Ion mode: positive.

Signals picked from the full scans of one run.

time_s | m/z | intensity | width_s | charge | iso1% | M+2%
445 | 173.081 | 3.2e5 | 12 | - | - | -
445 | 648.200 | 2.6e5 | 13 | - | - | -
445 | 588.136 | 2.3e5 | 13 | 1 | 30 | -
445 | 122.081 | 2.1e5 | 13 | - | - | -
445 | 623.173 | 1.8e5 | 15 | - | - | -
445 | 463.029 | 1.8e5 | 39 | - | - | -
445 | 194.113 | 1.6e5 | 12 | - | - | -
445 | 229.154 | 1.5e5 | 18 | - | - | -
445 | 171.075 | 1.4e5 | 12 | - | - | -
445 | 142.096 | 1.3e5 | 15 | - | - | -
445 | 233.135 | 1.3e5 | 18 | - | - | -
445 | 230.066 | 1.2e5 | 21 | - | - | -
445 | 228.050 | 1.1e5 | 54 | - | - | -
445 | 223.108 | 1.1e5 | 15 | - | - | -
445 | 118.065 | 9.6e4 | 13 | - | - | -
445 | 129.065 | 8.9e4 | 28 | - | - | -
445 | 129.092 | 8.1e4 | 15 | - | - | -
445 | 91.054 | 8.0e4 | 13 | - | - | -
445 | 202.180 | 7.7e4 | 104 | - | - | -
445 | 605.164 | 6.6e4 | 15 | - | - | -
445 | 137.060 | 6.6e4 | 7 | - | - | -
445 | 445.108 | 6.5e4 | 21 | - | - | -
445 | 893.101 | 6.4e4 | 21 | - | - | -
445 | 632.201 | 6.4e4 | 12 | - | - | -
445 | 442.067 | 6.4e4 | 21 | - | - | -
445 | 537.166 | 6.1e4 | 30 | - | - | -
445 | 114.072 | 5.6e4 | 10 | - | - | -
445 | 419.060 | 5.1e4 | 27 | - | - | -
447 | 115.039 | 2.9e5 | 10 | - | - | -
447 | 633.200 | 1.9e5 | 13 | - | - | -
447 | 605.150 | 1.4e5 | 12 | - | - | -
447 | 275.087 | 8.1e4 | 24 | - | - | -
447 | 383.150 | 8.0e4 | 15 | - | - | -
447 | 361.123 | 7.2e4 | 18 | - | - | -
447 | 480.115 | 6.6e4 | 37 | - | - | -
447 | 686.214 | 6.6e4 | 9 | - | - | -
447 | 477.104 | 6.4e4 | 16 | - | - | -
447 | 628.129 | 6.1e4 | 15 | - | - | -
447 | 190.102 | 4.7e4 | 10 | - | - | -
448 | 366.096 | 3.2e5 | 15 | - | - | -
448 | 144.096 | 2.1e5 | 15 | - | - | -
448 | 451.136 | 1.6e5 | 19 | - | - | -
448 | 453.173 | 1.3e5 | 13 | - | - | -
448 | 273.038 | 1.1e5 | 24 | - | - | -
448 | 192.118 | 1.0e5 | 9 | - | - | -
448 | 485.011 | 5.3e4 | 42 | - | - | -
448 | 462.032 | 5.1e4 | 13 | - | - | -
450 | 389.118 | 3.4e5 | 19 | 1 | 19 | -
450 | 197.045 | 1.5e5 | 19 | - | - | -
450 | 786.162 | 1.5e5 | 15 | 1 | 46 | -
450 | 227.055 | 1.4e5 | 24 | - | - | -
450 | 289.072 | 8.5e4 | 30 | - | - | -
450 | 450.170 | 7.6e4 | 10 | - | - | -
450 | 343.233 | 7.5e4 | 15 | - | - | -
450 | 488.141 | 6.2e4 | 21 | - | - | -
450 | 373.123 | 6.0e4 | 15 | - | - | -
450 | 183.029 | 5.8e4 | 19 | - | - | -
451 | 399.146 | 3.9e5 | 16 | - | - | -
451 | 382.134 | 1.6e5 | 21 | - | - | -
451 | 517.097 | 9.3e4 | 22 | - | - | -
451 | 367.049 | 9.1e4 | 22 | - | - | -
451 | 99.055 | 5.0e4 | 51 | - | - | -
451 | 101.060 | 4.8e4 | 51 | - | - | -
453 | 386.168 | 2.4e5 | 16 | - | - | -
453 | 279.071 | 1.4e5 | 21 | - | - | -
453 | 265.103 | 1.2e5 | 21 | - | - | -
453 | 761.586 | 7.7e4 | 70 | - | - | -
453 | 322.132 | 7.4e4 | 18 | - | - | -
453 | 75.055 | 5.9e4 | 75 | - | - | -
453 | 213.160 | 5.3e4 | 70 | - | - | -
453 | 412.108 | 5.1e4 | 19 | - | - | -
453 | 85.028 | 5.1e4 | 12 | - | - | -
453 | 296.131 | 4.4e4 | 28 | - | - | -
453 | 235.100 | 4.4e4 | 16 | - | - | -
453 | 223.100 | 4.4e4 | 33 | - | - | -
454 | 201.051 | 4.2e5 | 16 | - | - | -
454 | 246.069 | 3.4e5 | 21 | 1 | 13 | -
454 | 308.133 | 2.8e5 | 25 | - | - | -
454 | 148.097 | 2.3e5 | 16 | - | - | -
454 | 380.154 | 2.3e5 | 16 | 1 | 17 | -
454 | 366.138 | 1.9e5 | 33 | - | - | -
454 | 198.076 | 1.7e5 | 13 | - | - | -
454 | 354.080 | 1.0e5 | 13 | - | - | -
454 | 150.128 | 9.3e4 | 55 | - | - | -
454 | 130.086 | 5.7e4 | 27 | - | - | -
454 | 196.083 | 5.1e4 | 48 | - | - | -
454 | 462.105 | 4.5e4 | 18 | - | - | -
454 | 142.086 | 4.5e4 | 24 | - | - | -
456 | 152.057 | 1.6e5 | 22 | - | - | -
456 | 217.082 | 1.3e5 | 25 | - | - | -
456 | 160.060 | 8.0e4 | 22 | - | - | -
456 | 154.057 | 7.2e4 | 10 | - | - | -
456 | 319.063 | 6.4e4 | 40 | - | - | -
456 | 313.143 | 5.8e4 | 63 | - | - | -
456 | 485.068 | 5.1e4 | 34 | - | - | -
456 | 155.107 | 4.9e4 | 43 | - | - | -
456 | 148.043 | 4.8e4 | 10 | - | - | -
457 | 336.092 | 1.9e5 | 39 | - | - | -
457 | 226.075 | 1.7e5 | 21 | - | - | -
457 | 218.046 | 1.0e5 | 55 | - | - | -
